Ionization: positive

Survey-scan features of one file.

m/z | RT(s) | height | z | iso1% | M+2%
158.960 | 7 | 1.3e2 | - | - | -
158.961 | 8 | 1.2e2 | - | - | -
186.957 | 11 | 4.2e1 | - | - | -
143.960 | 14 | 4.1e1 | - | - | -
143.961 | 27 | 5.0e1 | - | - | -
130.964 | 27 | 5.5e1 | - | - | -
143.959 | 32 | 4.1e1 | - | - | -
112.111 | 40 | 9.2e1 | - | - | -
129.139 | 42 | 1.0e2 | - | - | -
678.795 | 43 | 5.8e1 | - | - | -
226.899 | 43 | 5.6e1 | - | - | -
452.880 | 43 | 5.5e1 | - | - | -
263.929 | 43 | 1.5e2 | 1 | 21 | 81
216.948 | 43 | 1.3e2 | - | - | -
458.839 | 43 | 1.2e2 | - | - | -
110.264 | 43 | 1.1e2 | - | - | -
385.911 | 43 | 1.1e2 | - | - | -
526.882 | 43 | 1.0e2 | - | - | -
238.882 | 43 | 1.0e2 | - | - | -
466.849 | 43 | 1.0e2 | - | - | -
644.828 | 43 | 1.0e2 | - | - | -
267.925 | 43 | 9.2e1 | - | - | -
411.912 | 43 | 7.8e1 | - | - | -
123.041 | 43 | 7.6e1 | - | - | -
430.868 | 43 | 7.6e1 | - | - | -
284.922 | 43 | 7.5e1 | - | - | -
416.865 | 43 | 6.5e1 | - | - | -
527.876 | 43 | 6.5e1 | - | - | -
770.806 | 43 | 6.3e1 | - | - | -
786.781 | 43 | 6.2e1 | 1 | 75 | -
898.757 | 43 | 6.2e1 | - | - | -
513.865 | 43 | 6.0e1 | - | - | -
784.775 | 43 | 5.9e1 | - | - | -
696.773 | 43 | 5.9e1 | - | - | -
610.858 | 43 | 5.9e1 | - | - | -
681.793 | 43 | 5.8e1 | - | - | -
902.758 | 43 | 5.7e1 | - | - | -
674.808 | 43 | 5.7e1 | - | - | -
611.857 | 43 | 5.0e1 | - | - | -
130.018 | 43 | 4.7e1 | - | - | -
714.771 | 43 | 4.7e1 | - | - | -
702.769 | 43 | 4.6e1 | - | - | -
115.989 | 43 | 4.3e1 | - | - | -
183.963 | 44 | 1.4e2 | - | - | -
686.786 | 44 | 1.2e2 | 1 | 65 | 51
399.895 | 44 | 1.2e2 | - | - | -
110.312 | 44 | 1.1e2 | - | - | -
524.883 | 44 | 1.1e2 | - | - | -
412.907 | 44 | 1.1e2 | - | - | -
222.904 | 44 | 9.0e1 | - | - | -
386.909 | 44 | 8.6e1 | - | - | -
149.954 | 44 | 8.3e1 | - | - | -
525.880 | 44 | 8.2e1 | - | - | -
270.940 | 44 | 8.1e1 | - | - | -
100.024 | 44 | 7.8e1 | - | - | -
224.904 | 44 | 7.7e1 | - | - | -
105.004 | 44 | 6.5e1 | - | - | -
628.834 | 44 | 6.3e1 | - | - | -
450.871 | 44 | 5.2e1 | - | - | -
151.951 | 44 | 5.0e1 | - | - | -
255.937 | 44 | 4.9e1 | - | - | -
660.814 | 44 | 4.7e1 | - | - | -
152.036 | 44 | 4.5e1 | - | - | -
496.880 | 44 | 4.2e1 | - | - | -
105.963 | 44 | 4.2e1 | - | - | -
658.818 | 44 | 1.1e2 | - | - | -
132.999 | 44 | 6.6e1 | - | - | -
240.878 | 44 | 6.4e1 | - | - | -
296.937 | 44 | 6.3e1 | - | - | -
514.871 | 44 | 5.7e1 | - | - | -
274.868 | 47 | 1.3e2 | - | - | -
1068.408 | 47 | 8.3e1 | - | - | -
1122.385 | 48 | 1.2e2 | - | - | -
462.749 | 48 | 1.1e2 | - | - | -
1177.359 | 48 | 7.9e1 | - | - | -
141.913 | 50 | 1.3e2 | - | - | -
134.045 | 51 | 4.4e1 | - | - | -
331.095 | 51 | 4.3e1 | - | - | -
104.356 | 51 | 1.4e2 | - | - | -
105.112 | 51 | 1.3e2 | - | - | -
104.401 | 51 | 8.7e1 | - | - | -
102.053 | 52 | 1.3e2 | - | - | -
219.026 | 52 | 1.1e2 | - | - | -
642.948 | 52 | 6.3e1 | - | - | -
174.891 | 53 | 7.7e1 | - | - | -
604.991 | 53 | 6.0e1 | - | - | -
228.046 | 54 | 6.8e1 | - | - | -
620.212 | 55 | 1.4e2 | - | - | -
191.101 | 55 | 1.3e2 | - | - | -
546.043 | 55 | 6.7e1 | - | - | -
683.110 | 55 | 5.4e1 | - | - | -
621.160 | 55 | 1.3e2 | - | - | -
124.039 | 55 | 1.3e2 | - | - | -
740.082 | 55 | 1.2e2 | - | - | -
613.134 | 55 | 1.0e2 | - | - | -
477.098 | 55 | 9.3e1 | - | - | -
247.056 | 55 | 8.8e1 | - | - | -
141.019 | 55 | 8.6e1 | - | - | -
127.039 | 55 | 8.3e1 | - | - | -
145.048 | 55 | 7.5e1 | - | - | -
741.065 | 55 | 5.4e1 | - | - | -
157.014 | 55 | 5.0e1 | - | - | -
115.038 | 55 | 5.0e1 | - | - | -
163.060 | 55 | 4.7e1 | - | - | -
130.085 | 56 | 1.4e2 | - | - | -
139.050 | 56 | 1.3e2 | - | - | -
1153.993 | 56 | 1.2e2 | - | - | -
507.081 | 56 | 1.1e2 | - | - | -
758.994 | 56 | 9.6e1 | - | - | -
133.061 | 56 | 9.4e1 | - | - | -
399.982 | 56 | 8.6e1 | - | - | -
1038.040 | 56 | 7.9e1 | - | - | -
1371.122 | 56 | 7.1e1 | - | - | -
189.038 | 56 | 5.3e1 | - | - | -
1049.139 | 56 | 4.5e1 | - | - | -
667.099 | 56 | 1.1e2 | - | - | -
1191.930 | 56 | 9.9e1 | - | - | -
1064.069 | 56 | 9.7e1 | 1 | 57 | -
714.998 | 56 | 8.7e1 | - | - | -
1420.075 | 56 | 7.5e1 | - | - | -
931.097 | 56 | 5.6e1 | - | - | -
1461.067 | 56 | 5.6e1 | - | - | -
779.029 | 57 | 8.5e1 | - | - | -
1193.938 | 57 | 7.0e1 | - | - | -
942.021 | 57 | 6.8e1 | - | - | -
233.057 | 57 | 7.3e1 | - | - | -
745.007 | 57 | 7.3e1 | - | - | -
340.073 | 57 | 7.3e1 | - | - | -
814.141 | 57 | 6.8e1 | - | - | -
1175.994 | 57 | 6.7e1 | 1 | 97 | -
1177.971 | 57 | 5.7e1 | - | - | -
737.049 | 57 | 5.4e1 | - | - | -
913.967 | 57 | 5.0e1 | - | - | -
941.028 | 57 | 4.8e1 | - | - | -
397.152 | 57 | 4.4e1 | - | - | -
912.021 | 58 | 6.4e1 | - | - | -
1231.889 | 58 | 6.4e1 | - | - | -
1141.987 | 58 | 6.1e1 | - | - | -
265.010 | 58 | 5.2e1 | - | - | -
536.884 | 58 | 7.6e1 | - | - | -
383.995 | 58 | 6.3e1 | - | - | -
162.019 | 59 | 3.9e1 | - | - | -
310.081 | 61 | 7.8e1 | - | - | -
757.026 | 62 | 5.6e1 | - | - | -
332.990 | 62 | 4.7e1 | - | - | -
251.062 | 62 | 7.7e1 | - | - | -
230.987 | 63 | 1.3e2 | - | - | -
277.024 | 66 | 8.7e1 | - | - | -
397.987 | 66 | 4.3e1 | - | - | -
175.021 | 66 | 4.4e1 | - | - | -
189.036 | 67 | 3.9e1 | - | - | -
131.035 | 67 | 5.4e1 | - | - | -
319.036 | 68 | 4.5e1 | - | - | -
756.034 | 68 | 3.9e1 | - | - | -
619.978 | 68 | 5.0e1 | - | - | -
332.988 | 69 | 7.4e1 | - | - | -
320.030 | 70 | 5.6e1 | - | - | -
157.012 | 71 | 5.9e1 | - | - | -
147.073 | 73 | 4.4e1 | - | - | -
277.021 | 73 | 3.9e1 | - | - | -
543.113 | 74 | 9.5e1 | - | - | -
129.017 | 75 | 5.6e1 | - | - | -
177.038 | 75 | 1.3e2 | - | - | -
141.017 | 75 | 1.1e2 | - | - | -
229.951 | 75 | 4.0e1 | - | - | -
175.023 | 76 | 4.4e1 | - | - | -
256.076 | 77 | 1.1e2 | - | - | -
124.038 | 77 | 9.0e1 | - | - | -
157.014 | 79 | 4.1e1 | - | - | -
344.075 | 79 | 1.2e2 | - | - | -
182.027 | 79 | 9.7e1 | - | - | -
277.029 | 80 | 1.2e2 | - | - | -
302.127 | 80 | 1.1e2 | - | - | -
219.095 | 80 | 9.7e1 | - | - | -
280.077 | 80 | 8.3e1 | - | - | -
115.038 | 80 | 6.0e1 | - | - | -
307.071 | 80 | 4.4e1 | - | - | -
205.030 | 80 | 4.7e1 | - | - | -
307.075 | 80 | 4.1e1 | - | - | -
515.059 | 80 | 3.9e1 | - | - | -
121.038 | 81 | 9.1e1 | - | - | -
113.963 | 81 | 7.1e1 | - | - | -
320.026 | 82 | 4.2e1 | - | - | -
319.037 | 82 | 4.0e1 | - | - | -
141.958 | 83 | 9.3e1 | - | - | -
304.040 | 85 | 5.8e1 | - | - | -
155.974 | 85 | 4.1e1 | - | - | -
133.031 | 86 | 1.2e2 | 1 | 8 | -
162.021 | 86 | 1.2e2 | - | - | -
233.055 | 87 | 1.4e2 | - | - | -
721.016 | 87 | 9.2e1 | - | - | -
816.139 | 87 | 7.6e1 | 1 | 24 | -
346.039 | 87 | 6.3e1 | - | - | -
483.087 | 87 | 4.5e1 | - | - | -
1006.156 | 87 | 4.1e1 | - | - | -
706.052 | 87 | 8.6e1 | - | - | -
615.150 | 87 | 8.0e1 | - | - | -
308.588 | 87 | 8.0e1 | - | - | -
311.090 | 87 | 6.9e1 | - | - | -
308.511 | 88 | 1.3e2 | - | - | -
